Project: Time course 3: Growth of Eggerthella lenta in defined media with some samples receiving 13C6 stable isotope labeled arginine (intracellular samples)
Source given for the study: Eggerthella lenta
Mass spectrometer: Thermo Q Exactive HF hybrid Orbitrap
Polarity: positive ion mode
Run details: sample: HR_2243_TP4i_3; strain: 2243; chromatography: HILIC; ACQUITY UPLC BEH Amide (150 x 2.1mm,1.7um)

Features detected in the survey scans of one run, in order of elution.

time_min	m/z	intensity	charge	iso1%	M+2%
6.50	180.1019	1.7e5	-	-	-
6.50	61.0399	1.0e5	-	-	-
6.50	218.0912	4.9e4	-	-	-
6.50	206.0669	4.5e4	-	-	-
6.51	75.0935	5.3e4	-	-	-
6.53	267.2137	2.0e5	-	-	-
6.53	118.0692	5.6e4	-	-	-
6.54	77.0389	6.6e5	-	-	-
6.54	214.0329	3.1e5	-	-	-
6.54	97.9689	2.9e5	-	-	-
6.54	196.1197	6.6e4	-	-	-
6.54	105.9539	6.4e4	-	-	-
6.55	198.1769	2.5e5	-	-	-
6.55	146.1178	2.5e5	-	-	-
6.55	100.1122	2.4e5	1	7	-
6.55	73.0762	2.2e5	-	-	-
6.55	105.0448	1.5e5	-	-	-
6.55	215.1042	8.3e4	-	-	-
6.55	260.1511	5.7e4	-	-	-
6.55	443.1620	4.7e4	1	47	-
6.56	214.0672	2.2e5	1	14	-
6.56	102.1279	2.0e5	-	-	-
6.56	101.1074	1.3e5	-	-	-
6.56	76.0758	8.8e4	-	-	-
6.56	132.1045	5.5e4	-	-	-
6.56	196.1503	4.6e4	-	-	-
6.57	90.0551	4.5e5	-	-	-
6.57	214.1490	2.8e5	-	-	-
6.57	145.1702	1.3e5	-	-	-
6.57	196.2191	6.6e4	-	-	-
6.57	208.1810	4.8e4	-	-	-
6.57	106.0499	4.7e4	-	-	-
6.57	159.0267	4.3e4	-	-	-
6.57	158.0347	4.3e4	-	-	-
6.59	157.1086	6.4e5	1	7	-
6.59	214.1090	2.9e5	-	-	-
6.59	163.1288	2.9e5	-	-	-
6.59	196.1390	6.1e4	-	-	-
6.59	262.1113	4.7e4	-	-	-
6.60	709.0745	4.9e4	-	-	-
6.61	713.0679	1.2e5	-	-	-
6.62	77.0389	6.0e5	-	-	-
6.62	711.0708	1.1e5	1	27	-
6.63	130.0501	9.7e4	-	-	-
6.64	360.2019	1.4e5	-	-	-
6.64	214.0570	9.3e4	-	-	-
6.64	715.0651	8.7e4	-	-	-
6.64	214.9777	8.0e4	-	-	-
6.64	717.0624	5.9e4	-	-	-
6.65	75.0999	5.5e5	-	-	-
6.65	84.9113	2.0e5	-	-	-
6.65	198.1769	2.0e5	-	-	-
6.65	244.1005	5.9e4	-	-	-
6.65	74.0849	5.0e4	-	-	-
6.65	216.0735	4.5e4	-	-	-
6.67	86.0967	6.5e5	-	-	-
6.68	213.2072	9.1e4	-	-	-
6.69	84.9113	2.9e5	-	-	-
6.69	86.9087	1.2e5	-	-	-
6.69	214.1310	6.8e4	-	-	-
6.70	206.0850	3.6e5	-	-	-
6.70	184.9333	7.5e4	-	-	-
6.70	210.1124	6.2e4	-	-	-
6.70	122.0271	5.4e4	-	-	-
6.71	188.0739	9.5e4	-	-	-
6.72	316.1758	1.2e5	-	-	-
6.72	229.9065	4.4e4	-	-	-
6.73	145.1086	1.1e5	-	-	-
6.73	150.1253	9.4e4	-	-	-
6.73	215.1040	8.6e4	-	-	-
6.74	172.9566	1.9e5	-	-	-
6.74	73.0762	1.5e5	-	-	-
6.74	264.1655	1.0e5	-	-	-
6.74	197.1678	7.1e4	-	-	-
6.74	78.0423	5.3e4	-	-	-
6.74	64.0159	4.5e4	-	-	-
6.75	158.0243	1.3e5	-	-	-
6.76	214.1122	2.1e5	-	-	-
6.76	95.0493	2.0e5	-	-	-
6.76	214.0637	1.6e5	-	-	-
6.76	122.0813	5.1e4	-	-	-
6.77	149.0922	7.0e4	-	-	-
6.77	89.1073	4.7e4	-	-	-
6.78	265.1121	4.9e5	1	16	-
6.78	112.8959	4.1e5	-	-	-
6.78	214.1054	4.0e5	-	-	-
6.78	214.0706	3.5e5	-	-	-
6.78	159.0919	2.1e5	-	-	-
6.78	146.0602	1.7e5	-	-	-
6.78	144.0811	1.1e5	-	-	-
6.78	130.0653	9.0e4	-	-	-
6.78	117.1388	8.2e4	-	-	-
6.78	122.0714	7.3e4	-	-	-
6.78	196.1840	6.5e4	-	-	-
6.78	196.1527	6.4e4	-	-	-
6.78	140.9958	5.3e4	-	-	-
6.78	171.1128	5.3e4	-	-	-
6.78	106.0499	4.8e4	-	-	-
6.79	281.0093	6.4e5	-	-	-
6.79	114.8929	1.0e5	-	-	-
6.79	283.0073	1.0e5	-	-	-
6.79	364.9705	7.7e4	-	-	-
6.79	266.1519	6.4e4	-	-	-
6.79	231.1302	6.4e4	-	-	-
6.79	214.0567	5.5e4	-	-	-
6.79	233.1220	5.0e4	-	-	-
6.80	149.0599	4.0e5	1	17	-
6.80	107.0493	2.8e5	-	-	-
6.80	167.0833	2.6e5	-	-	-
6.80	327.9577	1.2e5	-	-	-
6.80	379.1689	8.9e4	-	-	-
6.80	93.0700	6.5e4	-	-	-
6.81	131.0493	4.7e5	1	16	-
6.81	325.9598	4.2e5	-	-	-
6.81	409.9211	3.5e5	-	-	-
6.81	91.0543	1.7e5	-	-	-
6.81	493.8825	9.8e4	-	-	-
6.81	411.9192	9.1e4	-	-	-
6.81	577.8441	7.6e4	-	-	-
6.81	60.4986	4.9e4	-	-	-
6.81	165.4874	4.4e4	-	-	-
6.84	380.2183	1.7e5	-	-	-
6.85	458.7704	3.2e5	-	-	-
6.85	542.7319	2.6e5	-	-	-
6.85	374.8089	2.4e5	-	-	-
6.85	236.1411	2.0e5	-	-	-
6.85	247.0580	1.4e5	-	-	-
6.85	544.7304	1.3e5	-	-	-
6.85	376.8071	9.9e4	-	-	-
6.85	294.8434	8.0e4	-	-	-
6.85	628.6920	7.2e4	-	-	-
6.85	712.6527	5.6e4	-	-	-
6.85	210.8827	4.8e4	-	-	-
6.86	234.1258	6.7e5	1	15	7
6.86	201.0887	1.1e5	-	-	-
6.86	126.9210	9.0e4	-	-	-
6.86	63.0104	8.4e4	-	-	-
6.86	63.0114	6.2e4	-	-	-
6.87	203.2236	1.9e5	-	-	-
6.87	79.9898	1.5e5	-	-	-
6.87	460.7686	1.2e5	-	-	-
6.87	197.0685	6.1e4	-	-	-
6.88	626.6936	1.4e5	-	-	-
6.88	710.6544	1.1e5	-	-	-
6.88	156.0424	7.8e4	-	-	-
6.89	77.0390	5.4e5	-	-	-
6.89	198.1769	1.6e5	-	-	-
6.89	794.6168	6.3e4	1	55	81
6.90	214.0285	1.3e5	-	-	-
6.90	170.1290	6.9e4	-	-	-
6.93	345.1847	5.6e5	1	24	-
6.93	291.9754	2.9e5	-	-	-
6.93	214.1486	2.4e5	1	11	-
6.93	131.6764	1.6e5	-	-	-
6.93	132.5294	1.6e5	-	-	-
6.93	543.8600	1.2e5	-	-	-
6.93	459.8985	1.1e5	-	-	-
6.93	282.8162	1.0e5	-	-	-
6.93	75.0318	9.9e4	-	-	-
6.93	375.9366	9.7e4	-	-	-
6.93	627.8207	9.1e4	-	-	-
6.93	196.2210	5.4e4	-	-	-
6.93	437.9057	4.9e4	-	-	-
6.93	293.9733	4.8e4	-	-	-
6.94	112.8959	3.6e5	-	-	-
6.94	280.8187	1.4e5	-	-	-
6.94	232.0272	1.3e5	-	-	-
6.94	114.8930	1.2e5	-	-	-
6.94	173.1286	1.2e5	-	-	-
6.94	69.0701	7.6e4	-	-	-
6.95	88.0758	5.0e5	-	-	-
6.95	214.1229	8.8e4	-	-	-
6.95	643.2905	4.9e4	-	-	-
6.97	77.0389	5.3e5	-	-	-
6.97	132.1310	3.0e5	-	-	-
6.97	176.0918	1.2e5	-	-	-
6.97	196.1799	1.2e5	-	-	-
6.97	439.0336	6.3e4	-	-	-
6.97	274.8736	5.3e4	-	-	-
6.99	117.0741	8.2e4	-	-	-
6.99	353.9444	4.5e4	-	-	-
7.00	78.0423	5.1e4	-	-	-
7.00	266.1520	4.7e4	-	-	-
7.02	70.0653	3.0e5	-	-	-
7.02	128.1184	2.6e5	-	-	-
7.02	60.0559	7.9e4	-	-	-
7.02	60.0640	7.8e4	-	-	-
7.02	77.0374	7.4e4	-	-	-
7.02	203.2238	6.9e4	-	-	-
7.02	212.8526	6.0e4	-	-	-
7.02	196.1535	5.5e4	-	-	-
7.02	184.1336	5.1e4	-	-	-
7.02	233.1219	4.9e4	-	-	-
7.03	214.0637	1.5e5	-	-	-
7.03	196.1616	1.5e5	-	-	-
7.03	214.1191	1.0e5	-	-	-
7.03	167.1544	8.6e4	-	-	-
7.03	268.8547	7.2e4	-	-	-
7.03	200.1643	6.8e4	-	-	-
7.03	352.8169	6.2e4	-	-	-
7.03	140.9957	4.8e4	-	-	-
7.03	119.0857	4.3e4	-	-	-
7.04	198.1770	1.5e5	-	-	-
7.04	139.9150	7.1e4	-	-	-
7.04	130.1592	5.1e4	-	-	-
7.04	174.8959	4.5e4	-	-	-
7.04	127.0868	4.4e4	-	-	-
7.05	231.1029	6.1e4	-	-	-
7.07	196.1592	1.2e5	-	-	-
7.08	77.0390	5.6e5	1	7	-
7.08	74.0984	1.0e5	-	-	-
7.08	215.1037	8.8e4	-	-	-
7.08	214.1260	6.2e4	-	-	-
7.09	216.0812	8.6e4	-	-	-
7.09	150.1128	8.4e4	-	-	-
7.10	182.0818	5.3e4	-	-	-
7.11	60.0446	1.6e5	-	-	-
7.11	198.1815	9.3e4	-	-	-
7.11	228.1966	6.5e4	-	-	-
7.12	137.1190	2.4e5	-	-	-
7.12	138.1222	2.3e5	-	-	-
7.12	91.1133	2.2e5	-	-	-
7.12	269.9830	1.9e5	-	-	-
7.12	345.1846	1.4e5	-	-	-
7.12	214.1157	1.1e5	-	-	-
7.12	254.0084	9.4e4	-	-	-
7.12	448.2106	7.7e4	-	-	-
7.12	207.1419	5.5e4	-	-	-
7.12	317.1164	5.1e4	-	-	-
7.13	130.0865	5.7e5	1	6	22
7.13	77.0389	5.4e5	-	-	-
7.13	70.0653	3.9e5	-	-	-
7.13	232.0271	3.6e5	1	15	17
7.13	84.0809	1.9e5	-	-	-
7.13	139.1192	9.7e4	-	-	-
7.13	215.1049	9.6e4	-	-	-
7.13	181.1390	6.2e4	-	-	-
7.13	214.0569	6.2e4	-	-	-
7.13	132.5295	6.1e4	-	-	-
7.13	273.0535	5.8e4	-	-	-
7.13	277.0249	4.7e4	-	-	-
7.13	138.1142	4.6e4	-	-	-
7.13	89.1074	4.6e4	-	-	-
7.13	319.1165	4.4e4	-	-	-
7.13	363.1208	4.3e4	-	-	-
7.14	102.0930	2.9e5	-	-	-
7.14	214.0353	2.1e5	-	-	-
7.14	221.0926	1.9e5	-	-	-
7.14	88.0758	1.8e5	-	-	-
7.14	100.1122	1.8e5	-	-	-
7.14	220.0278	1.7e5	-	-	-
7.14	198.1769	1.6e5	-	-	-
7.14	214.9718	1.2e5	-	-	-
7.14	121.1005	1.1e5	-	-	-
7.14	92.0370	9.1e4	-	-	-
7.14	97.0761	9.1e4	-	-	-
7.14	214.0601	8.9e4	-	-	-
7.16	237.1760	1.6e5	-	-	-
7.17	62.0603	2.2e5	-	-	-
7.18	122.0812	7.2e4	-	-	-
7.18	113.9638	6.6e4	-	-	-
7.18	214.1311	5.7e4	-	-	-
7.18	214.0462	4.7e4	-	-	-
7.19	62.0602	3.2e5	-	-	-
7.19	214.0673	1.6e5	-	-	-
7.19	213.2073	5.8e4	-	-	-
7.19	197.1676	4.6e4	-	-	-
7.19	172.0972	4.4e4	-	-	-
7.20	192.1242	6.7e4	-	-	-
7.20	139.0503	4.7e4	-	-	-
7.24	70.0652	2.8e5	1	8	-
7.24	196.1656	2.1e5	-	-	-
7.24	84.0809	1.5e5	-	-	-
7.24	198.1814	9.0e4	-	-	-
7.24	138.1027	8.9e4	-	-	-
7.24	216.0807	8.7e4	-	-	-
7.24	131.9299	4.4e4	-	-	-
7.24	287.8891	4.4e4	-	-	-
7.25	144.9823	4.8e5	1	5	49
7.25	111.0918	1.7e5	-	-	-
7.25	172.9567	7.3e4	-	-	-
7.25	89.1074	4.8e4	-	-	-
7.26	88.0758	1.7e5	-	-	-
7.26	184.9854	1.1e5	-	-	-
7.26	159.9694	1.1e5	-	-	-
7.26	231.1108	9.7e4	-	-	-
7.27	70.0653	3.0e5	1	7	-
7.27	60.0446	1.7e5	-	-	-
7.27	231.1029	6.1e4	-	-	-
7.27	223.9882	4.3e4	-	-	-
7.28	214.0704	2.7e5	-	-	-
7.28	187.0581	1.2e5	-	-	-
7.28	215.0807	7.3e4	-	-	-
7.28	203.0318	6.0e4	-	-	-
7.28	103.9556	6.0e4	-	-	-
7.31	196.1782	9.6e4	-	-	-
7.31	74.0983	7.2e4	-	-	-
7.33	111.0918	1.2e5	-	-	-
7.33	214.0496	5.0e4	-	-	-
7.33	77.0390	4.9e5	1	8	-
7.33	153.1024	3.5e5	1	9	-
7.33	106.0864	2.9e5	1	7	-
7.33	88.0758	1.6e5	-	-	-
7.33	145.0974	1.2e5	-	-	-
7.33	209.9968	4.8e4	-	-	-
7.33	273.0730	4.4e4	-	-	-
7.33	287.9393	4.2e4	-	-	-
7.34	102.0551	3.1e5	-	-	-
7.34	70.0653	2.9e5	-	-	-
7.34	136.0759	2.2e5	1	12	-
7.34	122.0813	1.9e5	-	-	-
7.34	353.0289	1.8e5	1	24	18
7.34	194.0225	1.6e5	-	-	-
7.34	84.0809	1.5e5	-	-	-
7.34	271.9656	1.4e5	-	-	-
7.34	245.0046	1.2e5	-	-	-
7.34	196.1803	1.1e5	-	-	-
7.34	61.0108	1.0e5	-	-	-
7.34	87.0264	9.5e4	-	-	-
7.34	248.9751	8.6e4	-	-	-
7.34	215.1033	7.1e4	-	-	-
7.34	181.1390	6.7e4	-	-	-
7.34	352.0213	6.4e4	-	-	-
7.34	121.0875	5.5e4	-	-	-
7.34	377.0116	5.1e4	-	-	-
7.34	175.1192	4.8e4	-	-	-
7.34	502.0804	4.7e4	-	-	-
7.34	151.0554	4.5e4	-	-	-
7.34	138.1142	4.3e4	-	-	-
7.36	136.0620	1.7e5	-	-	-
7.36	249.9831	1.2e5	-	-	-
7.36	105.0700	1.2e5	-	-	-
7.36	375.0108	1.2e5	-	-	-
7.36	138.0553	1.0e5	-	-	-
7.36	214.0530	7.7e4	-	-	-
7.36	214.1228	7.6e4	-	-	-
7.36	239.9542	7.0e4	-	-	-
7.36	139.0504	4.6e4	-	-	-
7.36	261.9364	4.4e4	-	-	-
7.36	89.0710	4.4e4	-	-	-
7.36	304.2498	4.3e4	-	-	-
7.37	87.0919	5.5e5	-	-	-
7.39	60.0446	1.8e5	-	-	-
7.39	86.0601	1.4e5	-	-	-
7.39	74.0602	1.3e5	-	-	-
7.39	163.1114	1.1e5	-	-	-
7.39	62.0603	6.1e4	-	-	-
7.40	72.0809	6.7e5	-	-	-
7.40	75.0999	1.9e5	-	-	-
7.41	115.0868	6.5e5	-	-	-
7.41	103.0867	7.3e4	-	-	-
7.41	214.0567	5.2e4	-	-	-
7.44	70.0653	2.7e5	-	-	-
7.44	74.0981	6.3e4	-	-	-
7.46	77.0389	4.3e5	1	9	-
7.46	213.2077	5.0e4	-	-	-
7.46	214.9773	4.9e4	-	-	-
7.47	74.0989	4.8e4	-	-	-
7.48	122.0635	1.3e5	-	-	-
7.49	115.0868	6.7e5	-	-	-
7.49	105.0370	6.9e4	-	-	-
7.49	132.1045	5.7e4	-	-	-
7.50	194.1180	3.1e5	1	15	-
7.50	105.0700	1.1e5	-	-	-
7.50	142.9482	5.3e4	-	-	-
7.51	70.0653	3.0e5	-	-	-
7.51	100.1122	1.6e5	-	-	-
7.51	75.0999	1.5e5	-	-	-
7.51	84.0809	1.3e5	-	-	-
7.51	209.9460	5.2e4	-	-	-
7.52	214.0603	5.9e4	-	-	-
7.52	158.0238	5.6e4	-	-	-
7.52	214.1224	5.1e4	-	-	-
7.52	231.1029	4.5e4	-	-	-
7.54	151.1094	1.5e5	-	-	-
7.54	196.1616	1.1e5	-	-	-
7.56	84.0809	1.1e5	-	-	-
7.58	77.0389	4.4e5	-	-	-
7.58	214.1433	9.7e4	-	-	-
7.58	111.0918	9.1e4	-	-	-
7.58	121.0649	6.8e4	-	-	-
7.58	304.8939	6.6e4	-	-	-
7.58	74.0985	5.9e4	-	-	-
7.58	164.9301	5.2e4	-	-	-
7.58	107.9669	4.7e4	-	-	-
7.59	100.1122	1.7e5	-	-	-
7.59	74.0601	1.0e5	-	-	-
7.59	242.9263	4.5e4	-	-	-
7.59	216.9232	4.5e4	-	-	-
7.60	117.0678	1.0e5	-	-	-
7.61	132.1133	5.0e5	-	-	-
7.61	137.1302	2.2e5	-	-	-
7.61	133.1166	1.7e5	-	-	-
7.62	226.0454	3.8e5	-	-	-
7.62	154.0952	1.1e5	-	-	-
7.62	214.0566	6.1e4	-	-	-
7.62	155.0986	4.4e4	-	-	-
7.63	116.0465	2.3e5	-	-	-
7.63	236.1083	1.8e5	-	-	-
7.64	86.0602	1.4e5	-	-	-
